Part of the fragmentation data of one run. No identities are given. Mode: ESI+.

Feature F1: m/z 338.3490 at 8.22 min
# +++ [20-100%]
111.0806	125.0955	210.1869	220.2231	265.2468	280.2971	282.0981	295.8897	315.9503	321.3181

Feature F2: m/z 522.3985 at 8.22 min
# +++ [20-100%]
141.0864	350.3829	368.3919	522.3953
# ++ [5-20%]
118.0898	186.0653	201.8540	351.3768	358.9807	476.3253

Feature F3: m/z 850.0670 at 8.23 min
# +++ [20-100%]
250.2457	295.1102	584.9465	675.9717	808.0090
# ++ [5-20%]
226.9977	445.1216	451.9509	520.2440	696.1490

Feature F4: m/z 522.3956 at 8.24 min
# +++ [20-100%]
136.0720	193.0865	198.0475	218.2005	350.3748	358.8292	368.3904	369.3927	420.9421	425.2354

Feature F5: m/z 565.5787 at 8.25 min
# +++ [20-100%]
184.0736	282.2743	299.3093	310.3086	437.0460	565.5740
# ++ [5-20%]
309.3308	313.3243	420.9722	445.2496

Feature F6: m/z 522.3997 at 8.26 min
# +++ [20-100%]
350.3723	522.3928
# ++ [5-20%]
184.0751	197.0839	264.2753	351.1918	357.9396	368.3851	396.3758	519.2443

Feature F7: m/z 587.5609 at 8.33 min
# +++ [20-100%]
587.5554
# ++ [5-20%]
215.0615	261.1615	280.9904	291.1558	415.2247	464.1723	568.0062	585.4683	586.0505

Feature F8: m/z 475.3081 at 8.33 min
# +++ [20-100%]
251.0464	308.1184	363.1710	364.1639	419.2343	420.2325	421.2432
# ++ [5-20%]
125.0222	166.1076	420.2627

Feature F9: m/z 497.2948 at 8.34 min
# +++ [20-100%]
82.9486	125.0296	129.0551	163.1049	169.9746	184.0759	249.1458	441.2170	442.2067	494.4684

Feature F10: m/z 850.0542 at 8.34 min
# +++ [20-100%]
173.9985	175.1295	184.0728	316.9527	371.1054	399.2367	482.6964	675.9952	807.9964	832.5624

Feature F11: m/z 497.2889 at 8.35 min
# +++ [20-100%]
125.0426	151.0775	366.6982	463.4294	497.2816
# ++ [5-20%]
111.0790	239.0988	285.9094	298.8844	495.4363

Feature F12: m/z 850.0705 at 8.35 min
# +++ [20-100%]
184.0712	433.3990	592.6523	808.0016	831.5898	850.0622
# ++ [5-20%]
227.0193	227.9180	429.0796	714.1235

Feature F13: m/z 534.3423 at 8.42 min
# +++ [20-100%]
194.0430	251.0483	282.2775	307.1107	363.1695	420.2412	475.2903	476.2948
# ++ [5-20%]
363.7666	532.1985

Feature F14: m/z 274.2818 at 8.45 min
# +++ [20-100%]
274.2783
# ++ [5-20%]
202.8732

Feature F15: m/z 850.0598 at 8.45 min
# +++ [20-100%]
144.0806	807.9943	808.0464
# ++ [5-20%]
275.9211	291.1512	302.8656	385.1996	609.1270	675.9404	675.9792

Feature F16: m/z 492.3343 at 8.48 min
# +++ [20-100%]
251.0506	307.1071	308.1106	363.1754	475.2983	476.2913
# ++ [5-20%]
97.0708	174.1382	419.2325	420.2274

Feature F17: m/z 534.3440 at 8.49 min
# +++ [20-100%]
251.0475	282.2837	307.1087	363.1776	419.2269	475.3010
# ++ [5-20%]
151.1530	299.3033	364.1827	476.3152

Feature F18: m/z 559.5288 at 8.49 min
# +++ [20-100%]
559.5209
# ++ [5-20%]
101.0993	204.0876	247.1229	270.1505	346.7067	403.7454	420.9624	519.2569	557.4047

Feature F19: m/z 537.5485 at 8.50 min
# +++ [20-100%]
282.2782	299.3091
# ++ [5-20%]
281.2950	283.2892	300.3113	363.1667	364.1667	419.2430	475.2932	497.2725

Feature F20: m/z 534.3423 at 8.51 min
# +++ [20-100%]
251.0496	282.2810	363.1702	419.2304	475.3018
# ++ [5-20%]
281.2928	307.1047	476.3058	477.2991	497.2707

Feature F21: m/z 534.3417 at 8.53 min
# +++ [20-100%]
251.0488	281.2989	282.2766	299.3095	307.1104	363.1691	475.2969
# ++ [5-20%]
419.2421	420.2400	497.2754

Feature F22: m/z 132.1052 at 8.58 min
# +++ [20-100%]
132.1040
# ++ [5-20%]
86.0956	86.1048

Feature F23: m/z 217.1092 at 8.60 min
# +++ [20-100%]
217.1068
# ++ [5-20%]
173.9919	176.9608

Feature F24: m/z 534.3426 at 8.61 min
# +++ [20-100%]
281.2947	282.2789	299.3080	475.2979
# ++ [5-20%]
251.0462	307.1092	363.1733	419.2360	476.3057
# + [0-5%]
308.1111

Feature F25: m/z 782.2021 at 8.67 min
# +++ [20-100%]
782.1966
# ++ [5-20%]
167.0528	184.0720	297.0899	300.0570	357.0742	371.1059	373.1003	446.1255	447.1235

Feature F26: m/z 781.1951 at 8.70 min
# +++ [20-100%]
109.0995	210.0121	228.0449	266.1078	299.0607	354.1484	359.0239	433.0871	455.3002	781.1837

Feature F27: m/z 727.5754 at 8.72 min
# +++ [20-100%]
359.2149	360.2152	727.5676
# ++ [5-20%]
93.0699	190.9013	227.0879	277.2018	469.3633	537.4338	725.6019

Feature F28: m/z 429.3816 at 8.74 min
# +++ [20-100%]
163.1135	165.0927	177.0939	191.1106	233.1510	303.2281	427.2211
# ++ [5-20%]
146.9193	149.1052	153.0532

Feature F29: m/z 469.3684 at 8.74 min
# +++ [20-100%]
469.3672
# ++ [5-20%]
80.9485	467.3123	467.4313
# + [0-5%]
123.0767	149.0419	162.9017	190.8041	355.1922

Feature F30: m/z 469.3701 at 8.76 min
# +++ [20-100%]
469.3641
# ++ [5-20%]
80.9539	189.0123	203.0347	233.2217	299.1511	349.2249	383.1691	419.3427
# + [0-5%]
450.2452

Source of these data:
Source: Homo sapiens
MS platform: maXis
Study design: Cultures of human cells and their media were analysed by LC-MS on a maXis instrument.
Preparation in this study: Extraction followed a lab SOP for saliva extraction; LC-MS/MS on a maXis instrument.
Method: maXis
Material: cell culture
Project: Human cell cultures
Keywords: cell cultures, media
